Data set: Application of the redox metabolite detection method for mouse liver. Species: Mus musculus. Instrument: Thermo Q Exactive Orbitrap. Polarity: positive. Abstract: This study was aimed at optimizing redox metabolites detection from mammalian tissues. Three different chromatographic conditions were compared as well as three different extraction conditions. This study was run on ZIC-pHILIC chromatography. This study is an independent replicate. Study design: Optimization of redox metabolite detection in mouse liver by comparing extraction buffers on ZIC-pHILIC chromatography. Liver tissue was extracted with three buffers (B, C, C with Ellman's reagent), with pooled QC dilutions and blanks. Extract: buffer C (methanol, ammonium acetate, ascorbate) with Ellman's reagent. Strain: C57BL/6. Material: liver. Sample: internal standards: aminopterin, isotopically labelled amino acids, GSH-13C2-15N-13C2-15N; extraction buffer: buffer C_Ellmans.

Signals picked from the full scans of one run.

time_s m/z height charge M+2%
296 318.191 2.9e4 - -
298 113.035 1.1e5 - -
298 166.079 9.8e4 - -
298 858.896 7.6e4 - -
298 685.012 6.7e4 - -
298 150.113 4.8e4 - -
298 120.076 4.7e4 - -
298 91.054 3.9e4 - -
298 198.113 3.3e4 - -
298 159.149 3.2e4 - -
298 280.162 3.1e4 - -
298 72.081 3.0e4 - -
298 211.169 3.0e4 - -
298 250.051 3.0e4 - -
298 236.113 2.8e4 - -
299 413.124 1.1e5 - -
299 173.067 9.5e4 - -
299 148.025 5.7e4 - -
299 220.178 2.7e4 - -
301 866.193 3.3e4 - -
301 332.005 2.8e4 - -
302 277.184 1.2e5 - -
302 197.154 3.4e4 - -
304 229.154 9.7e4 - -
304 74.098 5.9e4 - -
304 429.069 5.7e4 - -
304 139.098 5.2e4 - -
304 302.124 4.6e4 - -
304 169.134 3.8e4 - -
304 333.300 3.5e4 - -
304 752.514 3.3e4 - -
304 657.585 3.0e4 - -
304 781.555 2.7e4 - -
304 340.268 2.6e4 - -
305 270.315 3.4e4 - -
305 149.014 2.9e4 - -
305 442.939 2.9e4 - -
305 288.253 2.7e4 - -
307 254.125 2.4e5 1 -
307 130.086 1.2e5 - -
